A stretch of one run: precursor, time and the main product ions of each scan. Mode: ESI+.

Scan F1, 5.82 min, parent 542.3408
104.107 328
105.105 48
142.935 69
181.043 55
184.072 999
225.072 47
258.113 52
395.979 49
419.217 51
422.234 51
482.253 47
498.525 67
524.314 49
540.735 46

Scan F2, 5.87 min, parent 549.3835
100.082 96
212.130 104
213.092 150
221.001 92
279.125 116
286.176 999
287.178 279
289.193 104
304.197 92
318.886 106
323.656 108
428.976 101
465.210 103
486.231 92

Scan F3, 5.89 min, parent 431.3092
133.059 756
165.123 728
203.108 856
226.080 713
229.037 770
230.908 799
248.913 756
248.992 813
264.942 785
281.170 671
311.156 999
325.153 699
365.180 742
383.157 770

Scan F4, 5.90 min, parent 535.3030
104.107 999
105.084 307
105.965 255
131.071 303
132.100 303
140.919 298
158.962 264
253.098 322
256.121 312
296.199 317
313.149 264
472.487 279
517.783 274
532.413 279

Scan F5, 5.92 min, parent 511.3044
104.107 999
181.027 663
234.200 425
236.922 440
240.916 425
249.108 552
289.181 432
291.205 469
367.156 596
368.859 440
371.210 469
441.258 514
493.360 425
504.267 469

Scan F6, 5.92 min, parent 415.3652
109.110 84
113.068 109
115.085 999
116.070 330
116.090 96
133.097 132
141.065 79
150.123 86
173.075 92
281.894 85
298.158 86
317.121 87
357.184 79
358.215 86

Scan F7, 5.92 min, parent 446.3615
97.029 802
133.104 802
218.133 953
224.061 999
225.120 802
229.154 923
236.147 787
257.102 772
285.238 983
294.844 772
374.318 847
383.176 772
391.236 787
444.269 802

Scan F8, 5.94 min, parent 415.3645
97.081 289
115.086 999
116.073 229
116.998 189
120.088 183
133.066 176
149.006 193
155.102 186
159.075 186
161.092 186
189.130 219
219.208 206
242.128 189
301.975 186

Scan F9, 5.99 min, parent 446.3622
95.087 203
115.086 176
123.077 167
140.110 162
158.955 145
236.147 999
237.140 143
287.243 151
309.184 181
312.134 181
405.240 151
421.212 151
428.347 173
444.207 143

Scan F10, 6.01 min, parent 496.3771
120.960 470
158.961 999
163.143 495
173.075 487
176.996 529
184.074 478
220.933 521
236.143 794
269.082 512
318.143 487
339.652 632
363.183 521
436.269 581
494.339 487

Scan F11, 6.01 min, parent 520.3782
104.106 364
125.005 201
184.074 999
212.156 222
265.007 198
288.918 208
311.104 205
347.176 191
385.264 194
405.240 191
417.288 194
441.251 208
453.072 201
503.335 194

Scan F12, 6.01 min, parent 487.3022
104.107 877
128.077 923
176.097 908
195.002 893
211.082 923
219.043 863
226.954 938
301.042 999
307.087 817
353.179 877
372.844 802
384.035 802
415.123 832
419.266 847

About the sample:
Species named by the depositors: Scleractinia
Acquired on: maXis
Preparation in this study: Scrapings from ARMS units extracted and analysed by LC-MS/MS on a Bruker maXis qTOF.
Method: maXis qTOF LC-MS
Material: ARMS unit scrapings
Setting: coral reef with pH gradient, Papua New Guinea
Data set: Papua New Guinea pH gradient ARMS
Keywords: marine, coral, ARMS
